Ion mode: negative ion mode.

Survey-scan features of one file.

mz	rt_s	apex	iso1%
302.775	397	6.0e1	-
303.775	401	4.0e1	-
158.887	404	9.4e1	-
146.895	404	5.2e1	-
305.775	404	4.9e1	-
306.774	405	6.7e1	-
302.780	405	5.7e1	-
300.785	406	3.9e1	-
161.889	412	8.9e1	-
304.778	412	6.2e1	-
306.778	413	5.4e1	-
308.774	413	5.3e1	-
310.769	414	3.7e1	-
240.859	414	3.7e1	-
305.772	416	5.4e1	-
116.924	419	4.7e1	-
307.779	419	4.5e1	-
310.776	420	3.9e1	-
531.693	421	4.0e1	-
305.777	424	4.4e1	-
302.777	426	6.3e1	-
306.775	430	5.6e1	-
161.888	431	9.3e1	-
307.775	437	4.1e1	-
146.892	441	4.5e1	-
146.895	450	5.4e1	-
143.894	454	3.7e1	-
308.772	457	5.0e1	-
303.774	463	4.0e1	-
146.892	464	5.2e1	-
270.853	464	3.8e1	-
308.776	466	5.2e1	-
302.774	467	4.9e1	-
144.891	470	4.9e1	-
146.895	475	5.7e1	-
305.775	476	4.9e1	-
301.777	477	3.9e1	-
302.777	481	5.1e1	-
308.772	482	4.2e1	-
304.776	487	6.0e1	-
302.778	491	6.0e1	-
310.773	491	3.9e1	-
300.781	491	3.9e1	-
306.773	495	4.9e1	-
302.773	496	4.8e1	-
305.772	497	5.4e1	-
115.917	503	3.8e1	-
307.776	506	4.0e1	-
144.893	508	4.1e1	-
202.887	509	3.8e1	-
306.772	510	5.1e1	-
302.773	520	5.8e1	-
307.774	523	4.2e1	-
304.779	526	5.5e1	-
306.776	527	5.8e1	-
305.772	531	3.8e1	-
200.886	540	4.1e1	-
308.778	542	5.5e1	-
304.773	543	4.9e1	-
634.996	545	5.8e1	-
530.068	546	4.3e1	-
636.994	546	3.9e1	-
304.778	550	4.8e1	-
308.773	557	4.2e1	-
307.776	557	3.9e1	-
302.775	558	4.3e1	-
146.896	562	4.2e1	-
200.885	570	4.1e1	-
302.777	572	4.2e1	-
144.892	574	4.5e1	-
305.778	576	3.6e1	-
304.775	577	3.7e1	-
270.857	586	3.8e1	-
304.778	587	4.3e1	-
200.884	587	4.1e1	-
200.888	590	4.7e1	-
308.772	598	3.9e1	-
304.775	600	3.9e1	-
144.891	605	4.1e1	-
146.894	611	4.5e1	-
202.886	620	3.9e1	-
174.857	625	4.2e1	-
144.887	625	3.8e1	-
302.778	633	3.8e1	-
144.889	648	3.9e1	-
240.858	653	3.6e1	-
146.896	661	5.1e1	-
200.886	664	6.9e1	-
161.888	673	6.7e1	-
100.930	675	3.8e1	-
344.841	677	3.6e1	-
265.140	702	1.1e2	-
100.963	703	2.0e2	-
146.894	714	3.7e1	-
174.858	723	4.5e1	-
102.933	739	3.8e1	-
164.887	742	6.4e1	-
202.887	745	3.7e1	-
146.894	755	3.6e1	-
485.269	772	1.2e2	-
486.269	777	4.8e1	-
174.858	787	4.4e1	-
202.886	788	3.9e1	-
160.887	793	5.0e1	-
309.163	798	5.7e1	-
156.889	801	4.3e1	-
485.265	808	3.9e1	-
158.888	809	4.7e1	-
164.885	812	3.8e1	-
200.886	827	1.2e2	-
156.891	829	3.8e1	-
174.859	835	3.7e1	-
117.923	871	3.9e1	-
353.190	875	4.1e1	-
164.884	884	3.8e1	-
353.190	886	3.8e1	-
180.934	894	6.2e1	-
160.927	895	5.1e1	-
178.936	898	3.7e1	-
244.854	899	3.6e1	-
198.889	900	3.6e1	-
240.858	901	5.1e1	-
242.858	904	4.3e1	-
160.930	904	3.7e1	-
262.810	905	3.7e1	-
159.889	908	5.7e1	-
158.889	911	4.8e1	-
164.888	917	5.5e1	-
238.861	917	4.0e1	-
160.887	918	6.8e1	-
242.861	921	3.8e1	-
158.886	922	5.6e1	-
116.921	923	3.2e2	-
240.863	923	5.5e1	-
161.888	923	4.5e1	-
144.889	923	4.0e1	-
156.890	926	5.0e1	-
146.892	932	4.3e1	-
240.861	935	5.2e1	-
158.890	935	4.2e1	-
156.889	941	4.4e1	-
713.161	942	5.2e1	49
158.888	943	4.1e1	-
925.205	947	4.4e1	-
112.981	948	6.0e1	-
134.890	948	5.4e1	-
240.862	948	3.7e1	-
234.812	969	3.6e1	-
741.406	975	3.6e1	-
115.914	977	4.6e2	-
117.922	978	7.4e1	-
101.930	979	6.0e1	-
126.902	983	3.8e1	-
234.813	985	4.8e1	-
925.204	986	4.0e1	-
199.845	990	7.9e1	-
383.694	993	6.3e1	-
184.859	993	4.3e1	-
100.929	998	2.8e2	-
200.851	999	1.7e2	-
201.851	1005	5.4e1	-
926.203	1019	5.2e1	-
182.982	1021	4.6e1	-
806.612	1021	4.5e1	-
117.920	1022	5.4e1	-
278.978	1022	5.0e1	-
199.843	1024	6.8e1	-
713.156	1024	5.5e1	-
293.170	1025	1.2e2	20
113.922	1026	5.7e1	-
278.977	1031	4.8e1	-
713.167	1032	6.1e1	-
806.604	1034	5.6e1	-
199.846	1037	4.1e1	-
713.160	1038	5.4e1	56
278.978	1048	6.2e1	-
925.205	1053	6.6e1	68
713.156	1053	6.1e1	-
485.268	1057	4.2e1	-
169.870	1059	3.6e1	-
384.925	1061	5.6e1	-
805.601	1062	1.1e2	57
248.952	1062	9.5e1	-
520.898	1062	5.3e1	-
112.981	1063	2.0e2	-
316.940	1063	9.2e1	-
144.919	1063	3.9e1	-
158.905	1065	7.6e1	-
764.552	1069	1.2e2	-
270.858	1069	7.9e1	-
387.781	1070	5.2e1	-
122.966	1071	8.0e1	-
723.516	1073	4.4e1	-
103.916	1073	3.6e1	-
605.589	1074	5.1e1	-
750.480	1074	4.6e1	-
762.508	1074	3.8e1	-
102.945	1075	9.1e1	-
146.932	1076	1.0e2	-
146.893	1077	6.6e1	-
338.844	1077	4.6e1	-
143.894	1077	3.9e1	-
216.822	1077	3.9e1	-
217.819	1077	3.7e1	-
360.707	1078	9.3e1	-
423.720	1078	4.1e1	-
305.775	1079	1.4e2	-
301.776	1079	8.8e1	-
299.777	1079	7.6e1	-
594.548	1079	6.6e1	-
190.882	1079	5.9e1	-
598.554	1079	5.9e1	-
589.556	1079	5.5e1	-
309.778	1079	5.3e1	-
144.892	1079	4.7e1	-
187.885	1079	4.6e1	-
693.484	1079	4.6e1	-
581.552	1079	4.2e1	-
558.586	1079	4.1e1	-
705.482	1079	4.1e1	-
739.458	1079	3.9e1	-
810.390	1079	3.7e1	-
306.775	1080	1.6e2	-
451.668	1080	8.7e1	-
310.775	1080	8.6e1	-
667.505	1080	7.5e1	-
672.537	1080	6.4e1	-
405.699	1080	6.1e1	-
597.544	1080	6.0e1	-
741.458	1080	5.5e1	-
509.604	1080	5.3e1	-
668.526	1080	5.2e1	-
433.640	1080	5.2e1	-
356.709	1080	5.0e1	-
599.550	1080	4.6e1	-
368.715	1080	3.9e1	-
450.675	1082	9.9e1	-
669.521	1082	6.8e1	-
518.592	1082	5.6e1	-
404.702	1082	5.4e1	-
562.615	1082	5.0e1	-
504.597	1082	4.6e1	-
188.881	1082	4.3e1	-
815.395	1082	4.1e1	-
401.698	1082	4.1e1	-
302.776	1083	1.7e2	-
307.776	1083	1.1e2	-
362.710	1083	1.0e2	-
447.665	1083	8.8e1	-
358.709	1083	8.2e1	-
359.710	1083	8.1e1	-
520.593	1083	7.9e1	-
300.777	1083	7.8e1	-
364.712	1083	7.5e1	-
522.603	1083	7.0e1	-
446.666	1083	7.0e1	-
453.674	1083	6.9e1	-
590.553	1083	6.6e1	-
445.663	1083	6.5e1	-
443.667	1083	5.7e1	-
357.705	1083	5.4e1	-
442.661	1083	5.3e1	-
550.584	1083	5.2e1	-
512.600	1083	5.2e1	-
664.482	1083	5.1e1	-
431.641	1083	5.0e1	-
661.477	1083	4.8e1	-
551.580	1083	4.6e1	-
398.700	1083	4.4e1	-
407.705	1083	4.3e1	-
502.597	1083	4.2e1	-
355.704	1083	4.1e1	-
545.591	1083	3.9e1	-
304.776	1084	1.9e2	-
308.775	1084	1.3e2	-
303.774	1084	1.1e2	-
449.668	1084	1.0e2	-
448.669	1084	9.3e1	-
595.559	1084	7.9e1	-
593.556	1084	7.8e1	-
592.560	1084	7.2e1	-
444.670	1084	7.0e1	-
406.699	1084	6.0e1	-
506.594	1084	5.2e1	-
402.703	1084	4.8e1	-
554.587	1084	4.6e1	-
513.591	1084	4.6e1	-
456.664	1084	4.5e1	-
546.581	1084	4.5e1	-
698.488	1084	4.5e1	-
187.880	1084	3.7e1	-
597.555	1085	6.0e1	-
520.587	1085	5.8e1	-
218.823	1085	4.8e1	-
662.488	1085	4.6e1	-
184.882	1085	3.7e1	-
702.485	1085	3.6e1	-
452.668	1086	7.9e1	-
596.550	1086	6.8e1	-
591.554	1086	6.8e1	-
359.706	1086	6.2e1	-
365.714	1086	5.2e1	-
508.602	1086	4.8e1	-
676.497	1086	4.5e1	-
585.552	1086	3.9e1	-
504.604	1087	4.7e1	-
509.596	1087	4.3e1	-
745.469	1087	3.9e1	-
524.597	1087	3.9e1	-
506.606	1088	5.2e1	-
298.776	1088	4.7e1	-
630.549	1088	3.7e1	-
553.600	1089	4.7e1	-
363.707	1091	6.6e1	-
301.779	1092	6.7e1	-
406.701	1092	3.9e1	-
303.778	1093	8.2e1	-
248.933	1093	5.7e1	-
596.559	1094	4.5e1	-
502.608	1094	3.9e1	-
450.662	1095	5.0e1	-
404.702	1095	4.1e1	-
296.781	1096	3.7e1	-
299.780	1099	3.9e1	-
523.662	1099	3.8e1	-
364.712	1104	4.6e1	-
673.560	1104	3.6e1	-
307.778	1106	8.2e1	-
246.928	1107	6.1e1	-
361.715	1109	4.5e1	-
365.722	1113	3.6e1	-
596.558	1114	3.9e1	-
307.774	1115	6.3e1	-
248.931	1119	5.3e1	-
303.778	1121	5.6e1	-
310.776	1122	5.1e1	-
300.778	1123	5.1e1	-
360.711	1125	4.1e1	-
307.777	1126	6.6e1	-
362.711	1126	5.1e1	-
364.713	1126	3.9e1	-
308.773	1127	6.5e1	-
301.782	1128	4.8e1	-
448.673	1128	3.9e1	-
310.772	1129	4.3e1	-
366.711	1129	3.6e1	-
307.772	1130	5.6e1	-
307.777	1138	5.0e1	-
300.777	1141	4.7e1	-
246.929	1141	4.4e1	-
301.779	1142	3.9e1	-
303.778	1145	5.5e1	-
298.784	1146	4.4e1	-
364.710	1146	4.0e1	-
310.775	1148	4.7e1	-
307.776	1151	5.4e1	-
308.775	1154	5.9e1	-
299.781	1156	4.0e1	-
